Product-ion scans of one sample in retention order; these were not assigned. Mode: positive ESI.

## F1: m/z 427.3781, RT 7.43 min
#m/z | Intensity
382.2910 | 95
324.4040 | 57
313.0920 | 45
312.7090 | 40
301.7560 | 30
290.2040 | 65
289.2000 | 57
269.2201 | 79
244.8670 | 94
206.9331 | 100
203.2030 | 69
184.8800 | 31
129.0070 | 40
111.0450 | 52
84.9800 | 91

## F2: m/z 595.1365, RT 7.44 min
#m/z | Intensity
537.5890 | 13
527.3480 | 20
526.6800 | 13
451.8310 | 13
436.2161 | 19
417.2820 | 10
413.1080 | 15
357.3240 | 16
355.0341 | 100
323.0890 | 21
322.7220 | 63
321.9601 | 11
311.0730 | 10
298.9180 | 71
297.0200 | 46
280.9930 | 21
269.1591 | 9
254.8820 | 54
226.8030 | 13
223.1021 | 22
133.1071 | 19
105.0881 | 15

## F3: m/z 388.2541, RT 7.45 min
#m/z | Intensity
371.9390 | 5
371.2491 | 56
328.8560 | 11
327.3260 | 5
259.7770 | 6
259.0980 | 16
241.2021 | 19
224.9420 | 4
223.1641 | 6
177.1180 | 46
175.1320 | 3
161.1110 | 4
147.0220 | 71
133.0380 | 29
129.8290 | 4
129.0981 | 100
111.0160 | 41
101.0960 | 11
88.9590 | 43
86.9090 | 5
72.9021 | 5
70.9700 | 17

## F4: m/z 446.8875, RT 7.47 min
#m/z | Intensity
410.8760 | 14
383.2861 | 31
379.0320 | 12
360.8370 | 13
342.8230 | 23
333.0420 | 29
306.7840 | 7
278.7420 | 9
243.0590 | 100
201.0880 | 7
190.9790 | 13
174.9100 | 83
148.9930 | 37
129.0110 | 27
106.9771 | 90
90.9120 | 8
87.0450 | 8
85.0700 | 21

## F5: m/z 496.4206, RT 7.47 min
#m/z | Intensity
479.5280 | 16
479.1330 | 5
375.3060 | 6
340.3130 | 4
322.9740 | 6
297.0610 | 4
288.9521 | 6
287.1470 | 5
283.7361 | 8
283.1350 | 100
271.3360 | 14
257.2920 | 5
256.7300 | 6
239.2151 | 7
223.9511 | 4
222.8951 | 5
221.1990 | 5
209.2310 | 4
177.0560 | 6
150.8780 | 5
133.1081 | 24
89.0790 | 34

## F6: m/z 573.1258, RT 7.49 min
#m/z | Intensity
526.7880 | 100
520.1060 | 78
513.5550 | 73
505.5940 | 63
504.7590 | 26
458.7130 | 66
373.3220 | 80
368.7260 | 44
306.9270 | 45
265.2360 | 67
242.9240 | 58
232.8570 | 76
177.1160 | 91
105.1160 | 91
96.9720 | 46
89.0030 | 49

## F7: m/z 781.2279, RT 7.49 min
#m/z | Intensity
507.4630 | 16
491.5920 | 16
375.9510 | 28
374.1790 | 34
373.7330 | 15
373.0821 | 38
364.0160 | 40
361.9891 | 45
360.0250 | 47
359.0221 | 67
357.9840 | 100
357.1230 | 63
356.0490 | 20
355.0290 | 26
304.8570 | 16
303.0141 | 27
300.9760 | 28
226.0600 | 20
184.9070 | 32
183.9460 | 25
149.8740 | 22
90.9410 | 17

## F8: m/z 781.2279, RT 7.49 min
#m/z | Intensity
746.0370 | 67
712.7580 | 88
644.7890 | 87
576.8611 | 32
508.0461 | 50
506.9560 | 30
506.3040 | 31
505.9741 | 47
505.1870 | 41
447.9930 | 30
434.0450 | 31
432.1470 | 100
431.0000 | 33
374.0191 | 32
373.0550 | 50
359.1230 | 33
356.9910 | 30
343.9240 | 33
284.0620 | 33
283.0170 | 71
282.0291 | 38
280.9890 | 45

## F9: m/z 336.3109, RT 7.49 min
#m/z | Intensity
319.2170 | 17
318.1990 | 8
286.8590 | 4
270.1940 | 7
218.9200 | 5
176.0340 | 13
171.0570 | 4
157.0320 | 5
151.0750 | 100
133.0590 | 9
120.0710 | 8
107.0430 | 6
89.0570 | 22
84.9960 | 8
70.9820 | 9

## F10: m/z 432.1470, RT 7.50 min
#m/z | Intensity
344.1360 | 21
342.9920 | 23
342.3080 | 6
341.8871 | 16
327.8930 | 31
283.9830 | 7
224.9320 | 7
208.9541 | 20
207.9591 | 17
207.1200 | 13
150.9940 | 11
150.0090 | 15
149.0040 | 39
91.9450 | 6
74.9350 | 24
73.9020 | 11
72.9780 | 100

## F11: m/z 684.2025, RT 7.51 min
#m/z | Intensity
667.5500 | 10
569.2841 | 10
480.9800 | 11
478.8650 | 6
470.0960 | 8
429.7900 | 7
429.1190 | 73
428.7410 | 8
412.8961 | 6
401.0720 | 6
359.7940 | 11
358.8620 | 100
355.0310 | 92
341.0211 | 35
249.7390 | 6
226.8800 | 7
225.0370 | 31
223.1500 | 10
220.9190 | 19
174.8750 | 6
167.0690 | 9
119.9970 | 6

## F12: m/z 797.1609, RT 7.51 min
#m/z | Intensity
754.7820 | 17
608.9110 | 45
572.8830 | 20
447.8970 | 100
373.1120 | 36

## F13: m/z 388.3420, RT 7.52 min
#m/z | Intensity
371.2520 | 100
370.7460 | 5
352.9560 | 4
352.0910 | 4
327.1811 | 4
280.9980 | 5
271.2170 | 7
259.0550 | 13
252.9690 | 8
226.8150 | 5
221.2620 | 4
177.0330 | 16
171.1551 | 5
159.1890 | 7
147.0570 | 93
133.1060 | 43
129.0531 | 63
89.0790 | 41

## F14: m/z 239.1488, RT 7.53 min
#m/z | Intensity
221.0160 | 8
203.0190 | 6
177.0420 | 25
169.0640 | 8
161.0440 | 19
149.1420 | 7
146.8520 | 9
137.9540 | 8
133.0580 | 50
119.0430 | 22
99.9950 | 10
89.0341 | 100

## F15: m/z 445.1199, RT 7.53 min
#m/z | Intensity
429.2330 | 17
428.2750 | 24
367.0330 | 18
359.4451 | 13
358.9991 | 100
341.0710 | 78
316.1660 | 32
308.8251 | 51
282.1340 | 14
247.0350 | 9
225.1600 | 11
219.0110 | 9
204.1930 | 8
173.0140 | 8
165.8910 | 10
148.9540 | 35
132.9940 | 10
101.0831 | 13
91.0130 | 21
81.0530 | 10
72.9060 | 9
68.9400 | 9

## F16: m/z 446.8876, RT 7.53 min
#m/z | Intensity
429.6850 | 10
367.8420 | 8
359.1790 | 6
358.8410 | 6
343.1631 | 18
315.1620 | 8
310.8320 | 6
301.0670 | 14
243.1370 | 47
242.8370 | 100
230.9930 | 11
227.0200 | 48
174.9801 | 31
170.9240 | 8
164.9240 | 10
106.8870 | 21
90.9380 | 5

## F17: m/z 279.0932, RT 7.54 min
#m/z | Intensity
251.2040 | 18
233.1220 | 16
222.9920 | 100
218.9011 | 96
203.2130 | 13
195.0200 | 40
181.0660 | 18
179.0770 | 12
178.0440 | 10
171.0371 | 19
166.9890 | 32
164.8210 | 18
149.0560 | 64
145.1060 | 27
139.1030 | 19
91.0440 | 13
86.8830 | 17
80.9590 | 32

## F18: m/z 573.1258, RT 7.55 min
#m/z | Intensity
556.5920 | 18
415.2881 | 32
397.1550 | 21
323.0010 | 100
269.0620 | 31
254.7850 | 25
220.9200 | 17
133.0341 | 40
96.9300 | 23
89.0190 | 23

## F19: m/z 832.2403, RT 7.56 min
#m/z | Intensity
816.5060 | 31
815.8860 | 17
764.7001 | 100
697.6700 | 40
697.0800 | 59
696.7681 | 100
628.7860 | 54
605.5430 | 15
573.5851 | 74
560.8640 | 43
492.9990 | 26
480.5041 | 14
429.0330 | 15
424.8271 | 28
416.1460 | 29
362.8921 | 17
356.3270 | 20
355.9891 | 63
355.0440 | 91
281.0590 | 76
267.9841 | 22
267.2070 | 17

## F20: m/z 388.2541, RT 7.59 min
#m/z | Intensity
371.1960 | 45
347.1240 | 6
307.0100 | 8
252.8390 | 8
177.0120 | 26
147.0331 | 25
145.8790 | 6
133.1130 | 35
129.0711 | 100
110.9830 | 30
101.0700 | 9
89.0710 | 28
71.0700 | 15

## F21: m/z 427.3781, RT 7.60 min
#m/z | Intensity
404.1721 | 8
380.8130 | 6
328.9960 | 32
324.3050 | 27
287.0920 | 11
269.3300 | 24
268.8760 | 27
253.2060 | 7
223.9260 | 19
204.1460 | 11
203.1060 | 100
193.1071 | 19
191.9350 | 7
185.0890 | 34
147.1420 | 14
139.0261 | 13
133.0100 | 13
111.0021 | 29
102.0320 | 11

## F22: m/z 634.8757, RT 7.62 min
#m/z | Intensity
617.7960 | 4
617.3850 | 4
601.5071 | 3
520.8740 | 4
436.0550 | 3
431.1371 | 17
423.4090 | 5
384.9080 | 5
378.8990 | 5
363.0500 | 26
336.2231 | 3
294.8851 | 6
288.1270 | 5
227.2860 | 3
226.8961 | 100
177.0180 | 3
90.9750 | 6

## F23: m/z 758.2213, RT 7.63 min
#m/z | Intensity
576.5950 | 14
573.9250 | 6
573.4451 | 100
528.9350 | 12
503.0721 | 36
487.9430 | 6
429.2390 | 7
418.3190 | 4
354.9130 | 15
299.0930 | 27
281.1230 | 24
226.7641 | 9
205.0610 | 11
187.2080 | 4
186.0920 | 8
184.0750 | 24
166.9810 | 6
109.0201 | 10

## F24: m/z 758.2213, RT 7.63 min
#m/z | Intensity
741.1860 | 3
720.5800 | 3
712.5930 | 5
689.7330 | 6
621.9261 | 6
574.6180 | 4
574.0521 | 14
573.5300 | 100
503.1380 | 23
458.9901 | 5
429.2771 | 11
428.9590 | 9
415.1001 | 7
362.9521 | 3
341.0700 | 11
327.1080 | 3
281.1030 | 28
221.0200 | 3

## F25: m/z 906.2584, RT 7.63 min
#m/z | Intensity
799.9620 | 7
792.5210 | 9
576.4190 | 9
565.7480 | 10
548.7820 | 11
542.6940 | 9
440.7071 | 14
428.9580 | 24
418.9800 | 10
363.0921 | 34
358.9871 | 22
355.7410 | 17
355.0790 | 100
299.0000 | 11
285.0010 | 15
281.0901 | 23
239.0951 | 10
226.8150 | 17
225.1230 | 20
223.0680 | 9
167.0590 | 7
146.8700 | 7

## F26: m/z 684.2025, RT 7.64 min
#m/z | Intensity
667.4821 | 29
638.4730 | 20
448.2630 | 23
428.9351 | 100
412.9350 | 18
359.2940 | 79
358.9260 | 81
358.2550 | 40
354.9830 | 77
354.4360 | 27
343.8510 | 19
341.0110 | 19
337.7560 | 35
324.7970 | 21
310.1420 | 25
295.2060 | 33
284.9400 | 25
238.8911 | 48
226.9970 | 18
224.0090 | 21
221.0710 | 32
175.1691 | 19

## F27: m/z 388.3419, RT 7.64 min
#m/z | Intensity
388.3470 | 10
371.7110 | 9
371.1730 | 33
259.1310 | 9
241.1210 | 19
221.0951 | 8
199.0820 | 4
177.0550 | 18
165.0650 | 8
147.0600 | 42
133.0071 | 10
129.0860 | 100
110.9290 | 20
88.9590 | 22
87.0230 | 3

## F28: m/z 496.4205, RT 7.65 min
#m/z | Intensity
480.3491 | 13
478.9390 | 10
387.7050 | 6
314.9870 | 12
300.8610 | 14
283.2280 | 100
271.0970 | 9
222.7541 | 8
205.0500 | 10
177.0660 | 24
133.0181 | 25
89.0820 | 21
70.9001 | 5

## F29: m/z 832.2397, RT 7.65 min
#m/z | Intensity
816.5551 | 13
786.7650 | 37
765.0730 | 31
764.6770 | 62
697.4760 | 27
696.8271 | 100
696.0920 | 16
692.6251 | 11
639.8080 | 12
637.7420 | 17
628.7770 | 93
622.6400 | 10
430.1561 | 11
429.0680 | 14
424.8660 | 19
401.9360 | 10
356.0470 | 52
354.9900 | 58
326.9710 | 15
281.9970 | 15
281.0920 | 26
266.8530 | 18

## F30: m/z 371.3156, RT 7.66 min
#m/z | Intensity
355.0450 | 12
268.1800 | 8
146.9780 | 50
128.9880 | 100
111.0800 | 72
101.0600 | 17
70.9730 | 13

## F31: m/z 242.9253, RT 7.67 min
#m/z | Intensity
226.1581 | 57
219.9930 | 28
207.0960 | 57
201.1350 | 19
199.9290 | 14
182.9630 | 62
177.9150 | 53
175.0170 | 36
165.0950 | 16
162.8620 | 14
159.8890 | 39
157.0860 | 19
155.8871 | 57
140.9900 | 15
137.1220 | 18
133.0521 | 17
125.1160 | 13
121.0590 | 29
118.9000 | 27
113.0690 | 18
106.9581 | 100
99.0120 | 13

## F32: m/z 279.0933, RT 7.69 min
#m/z | Intensity
251.1060 | 30
243.1280 | 5
235.9320 | 10
223.0631 | 82
219.0370 | 27
201.1080 | 31
195.0720 | 48
179.0660 | 6
167.1500 | 20
149.0370 | 100
143.9330 | 9
109.0361 | 6
96.8550 | 5
90.9040 | 4

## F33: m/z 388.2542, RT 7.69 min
#m/z | Intensity
371.2400 | 34
346.1490 | 6
241.2710 | 10
225.1490 | 6
176.9551 | 5
147.0010 | 59
133.1130 | 18
129.0650 | 100
111.0670 | 28
107.0580 | 4
88.9990 | 35

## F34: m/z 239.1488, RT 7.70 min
#m/z | Intensity
239.1490 | 100
221.0750 | 19
195.9090 | 17
177.0271 | 12
175.1750 | 10
132.9830 | 37
121.0670 | 9

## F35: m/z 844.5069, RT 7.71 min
#m/z | Intensity
778.6530 | 3
777.3160 | 3
776.6130 | 100
718.6661 | 12
717.5450 | 22
716.6921 | 6
668.1070 | 5
594.4520 | 5
593.9120 | 4
593.4821 | 26
572.4080 | 7
571.6130 | 11
437.3210 | 4
368.7790 | 4
357.1310 | 8
243.0670 | 3
149.1300 | 4

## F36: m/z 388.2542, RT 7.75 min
#m/z | Intensity
371.8911 | 4
371.3061 | 29
370.2650 | 4
327.7990 | 5
320.1180 | 4
259.1570 | 12
253.1390 | 3
241.0090 | 5
239.0931 | 5
205.0971 | 9
147.0190 | 71
133.0310 | 28
129.0420 | 100
110.9950 | 75
109.0070 | 5
103.0150 | 4
101.0121 | 20
89.0711 | 26
71.0040 | 8

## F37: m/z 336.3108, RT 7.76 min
#m/z | Intensity
318.2290 | 9
300.0440 | 5
276.1400 | 9
215.1170 | 8
213.0590 | 6
208.0880 | 7
175.9810 | 7
151.1081 | 100
90.9570 | 11
88.9760 | 18
85.0670 | 8
80.9000 | 13

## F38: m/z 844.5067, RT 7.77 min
#m/z | Intensity
778.1650 | 4
776.6080 | 100
717.4450 | 27
606.6120 | 4
593.9420 | 7
593.5230 | 41
583.2271 | 6
571.3270 | 4
504.9440 | 6
436.9160 | 4
248.0630 | 6
246.9610 | 6
147.0200 | 7

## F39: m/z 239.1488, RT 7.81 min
#m/z | Intensity
221.2680 | 9
220.9670 | 13
195.1380 | 12
193.1970 | 12
180.9521 | 12
164.8760 | 10
133.1600 | 41
119.0490 | 9
114.8421 | 9
89.0771 | 100

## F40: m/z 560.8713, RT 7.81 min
#m/z | Intensity
492.9450 | 4
436.3250 | 5
425.3970 | 6
424.8200 | 20
383.0700 | 9
357.2460 | 8
356.9010 | 5
302.7860 | 6
289.2070 | 5
288.8210 | 100
239.0390 | 4
221.1491 | 20
220.7520 | 6
199.2330 | 9
90.9740 | 4

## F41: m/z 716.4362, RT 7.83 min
#m/z | Intensity
699.8300 | 4
699.4371 | 100
698.7300 | 5
693.0480 | 4
656.6221 | 4
648.7790 | 26
611.5690 | 5
595.6630 | 12
595.3150 | 35
593.2400 | 10
581.3130 | 4
580.8450 | 5
547.4820 | 3
507.6070 | 4
507.2030 | 3
506.3060 | 4
503.2410 | 5
471.1760 | 3

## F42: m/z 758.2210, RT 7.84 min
#m/z | Intensity
685.9210 | 19
573.9880 | 23
573.5101 | 100
503.1760 | 29
442.1021 | 12
429.3670 | 39
428.8980 | 9
418.8820 | 14
414.9550 | 12
373.6640 | 8
358.9740 | 19
355.1580 | 26
349.8030 | 10
326.0690 | 12
313.2570 | 8
299.1311 | 36
298.1671 | 14
295.0390 | 13
221.0361 | 14
184.9180 | 8
184.1660 | 25
133.0451 | 14

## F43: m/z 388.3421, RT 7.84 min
#m/z | Intensity
371.3560 | 54
371.0150 | 16
259.2780 | 4
236.9591 | 10
177.0110 | 10
147.1451 | 53
133.0630 | 26
131.0941 | 13
129.0270 | 100
111.0560 | 21
101.0341 | 7
89.0140 | 45
85.0170 | 8
71.0520 | 11

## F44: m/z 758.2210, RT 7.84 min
#m/z | Intensity
573.9951 | 7
573.4850 | 100
503.1830 | 17
429.3151 | 5
429.0110 | 5
415.0101 | 3
355.1180 | 4
341.0120 | 10
281.0121 | 31
265.0861 | 5
249.0030 | 5

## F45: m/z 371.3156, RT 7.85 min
#m/z | Intensity
355.2130 | 4
284.8830 | 7
241.2100 | 6
147.0280 | 100
129.1190 | 91
111.1020 | 59
101.1161 | 33
91.0430 | 4
72.9561 | 4

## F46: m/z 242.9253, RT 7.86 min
#m/z | Intensity
226.2660 | 48
203.1730 | 20
165.0160 | 15
155.9071 | 25
141.1160 | 23
121.0620 | 43
114.1270 | 20
107.0280 | 100
98.8841 | 32

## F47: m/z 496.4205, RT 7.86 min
#m/z | Intensity
479.3511 | 22
467.7850 | 8
461.0080 | 11
375.3280 | 13
332.1550 | 18
296.9500 | 9
285.0320 | 5
284.0010 | 18
283.1341 | 100
271.2570 | 22
177.0491 | 18
133.0261 | 52
105.0411 | 7
89.0920 | 36

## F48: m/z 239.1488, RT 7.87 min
#m/z | Intensity
221.1050 | 11
202.9030 | 4
197.1430 | 6
195.2241 | 11
194.0640 | 6
165.0170 | 7
148.9001 | 5
133.0590 | 28
109.8520 | 5
91.0011 | 14
89.0521 | 100
81.0030 | 7

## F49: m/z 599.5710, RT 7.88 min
#m/z | Intensity
245.8830 | 7
221.1930 | 6
174.9310 | 9
160.8210 | 7
153.0241 | 11
137.0510 | 5
135.0080 | 7
134.1410 | 5
133.1230 | 10
125.1630 | 11
123.0090 | 11
121.1580 | 15
119.0051 | 10
109.1220 | 22
108.1480 | 7
105.1220 | 11
97.0930 | 17
95.0401 | 56
93.0470 | 21
82.8901 | 18
81.0420 | 100
78.9430 | 20

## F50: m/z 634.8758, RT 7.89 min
#m/z | Intensity
539.2710 | 5
430.8931 | 9
362.8990 | 25
304.9420 | 5
294.8491 | 11
232.0351 | 6
226.9940 | 100
158.8451 | 19
91.0110 | 12

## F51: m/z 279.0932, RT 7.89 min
#m/z | Intensity
251.0710 | 83
233.1790 | 16
223.1080 | 100
220.1150 | 7
219.0390 | 31
211.1320 | 9
200.9080 | 9
195.0331 | 40
187.0650 | 12
178.1830 | 8
166.9670 | 25
164.9900 | 23
148.8270 | 43
87.0050 | 11
81.0710 | 9

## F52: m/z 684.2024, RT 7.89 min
#m/z | Intensity
604.4090 | 8
579.3260 | 5
496.1940 | 5
430.0130 | 5
429.0520 | 100
417.7950 | 9
403.3980 | 11
402.0010 | 10
359.3880 | 4
358.7870 | 28
355.1010 | 47
343.0940 | 7
341.2240 | 5
283.2390 | 6
281.0810 | 4
239.0590 | 10
221.0310 | 7
120.8590 | 8
88.9671 | 7

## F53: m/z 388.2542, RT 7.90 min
#m/z | Intensity
371.3490 | 46
292.9270 | 5
289.2270 | 5
284.2951 | 11
265.0610 | 6
241.1640 | 5
227.1210 | 13
177.0000 | 5
158.9210 | 7
146.9690 | 91
145.8590 | 5
132.9890 | 13
129.0530 | 100
111.0360 | 23
89.1160 | 27

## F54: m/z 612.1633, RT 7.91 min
#m/z | Intensity
401.0750 | 3
373.0451 | 5
371.0510 | 16
355.1021 | 100
298.9530 | 47
297.1450 | 34
285.1720 | 5
284.8510 | 6
281.0251 | 33
225.0660 | 10
223.0250 | 59

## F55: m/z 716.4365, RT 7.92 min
#m/z | Intensity
700.1440 | 4
699.3940 | 100
681.9921 | 9
681.3840 | 9
658.5110 | 5
648.7151 | 10
648.2560 | 6
629.5410 | 5
612.1981 | 9
611.3220 | 4
595.3990 | 26
590.7451 | 4
580.9170 | 10
514.7270 | 6
513.1620 | 4
463.4831 | 7
461.0941 | 4
460.2330 | 7
399.8510 | 5
373.0310 | 11
353.2220 | 5
309.3190 | 5

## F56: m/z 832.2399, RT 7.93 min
#m/z | Intensity
815.5311 | 15
814.7470 | 9
787.4380 | 4
783.4060 | 8
771.1580 | 5
765.8151 | 6
763.6241 | 8
750.6690 | 6
695.8510 | 14
694.9820 | 10
676.5650 | 5
610.4301 | 5
559.8141 | 5
507.2951 | 8
503.2551 | 36
429.2160 | 6
397.1601 | 5
355.1040 | 100
281.1530 | 10
268.9621 | 9
267.0321 | 15
250.9710 | 8

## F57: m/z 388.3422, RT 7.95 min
#m/z | Intensity
371.2090 | 59
327.0250 | 7
293.2110 | 13
279.3300 | 12
259.2290 | 14
177.0470 | 44
146.9621 | 80
133.0211 | 18
128.9960 | 100
111.0230 | 33
89.0070 | 44
71.0400 | 6

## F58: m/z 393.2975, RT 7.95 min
#m/z | Intensity
377.2771 | 17
376.2620 | 7
195.1460 | 100
133.0980 | 32
123.0460 | 6
102.9771 | 5
89.0220 | 13
69.0850 | 10

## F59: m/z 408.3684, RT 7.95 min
#m/z | Intensity
391.2350 | 12
363.2970 | 14
345.3030 | 5
272.9581 | 27
249.9040 | 7
241.2331 | 13
221.0750 | 6
204.9220 | 12
195.1040 | 100
191.1180 | 8
183.0190 | 11
177.0140 | 13
164.9450 | 7
158.9661 | 20
141.9040 | 5
132.8810 | 11
131.0620 | 6
105.0820 | 16
90.9520 | 24
89.0250 | 49
86.9540 | 13
85.0380 | 7

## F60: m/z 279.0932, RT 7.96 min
#m/z | Intensity
250.9080 | 100
224.0740 | 16
223.1160 | 80
219.2550 | 29
218.9430 | 29
200.9490 | 29
195.1811 | 99
173.1950 | 10
172.2170 | 15
168.2180 | 9
166.9100 | 10
164.8580 | 11
159.8940 | 7
149.0190 | 45
87.0001 | 26
81.0810 | 25
70.9770 | 9

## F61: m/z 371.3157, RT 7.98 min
#m/z | Intensity
355.0020 | 3
298.9810 | 4
284.9320 | 11
259.2250 | 3
196.1350 | 4
147.0030 | 51
129.1290 | 100
111.0141 | 57
101.0650 | 21
83.0950 | 3
70.9780 | 8

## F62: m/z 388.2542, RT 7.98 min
#m/z | Intensity
371.2090 | 58
359.8110 | 14
319.8380 | 9
296.0590 | 8
252.7641 | 12
215.9760 | 6
193.0770 | 7
186.9150 | 8
164.7960 | 7
147.0651 | 73
133.0580 | 60
128.9820 | 100
111.0790 | 40
88.9860 | 19

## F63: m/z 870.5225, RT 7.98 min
#m/z | Intensity
803.9850 | 4
803.0811 | 22
802.6030 | 100
744.3510 | 4
743.5570 | 24
743.2360 | 5
619.7220 | 6
619.3870 | 34
597.5740 | 10
514.6740 | 4
455.1750 | 7
378.9560 | 8
327.1920 | 4
147.0670 | 4

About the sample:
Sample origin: Komagataella phaffii
Instrument: Orbitrap ID-X
Preparation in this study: Reverse phase Acquity HSS T3 column (2.1x150 mm, 1.8 um), ACN/water and IPA/ACN with ammonium formate and formic acid, 23 min gradient; Orbitrap ID-X, positive mode, MSn with ion trap MS3.
Material: yeast cells
Method: reverse phase, positive mode, MSn (MS3) on Orbitrap ID-X
Title: Komagataella phaffii lipids RP IDX
Tags: yeast, RP, lipids
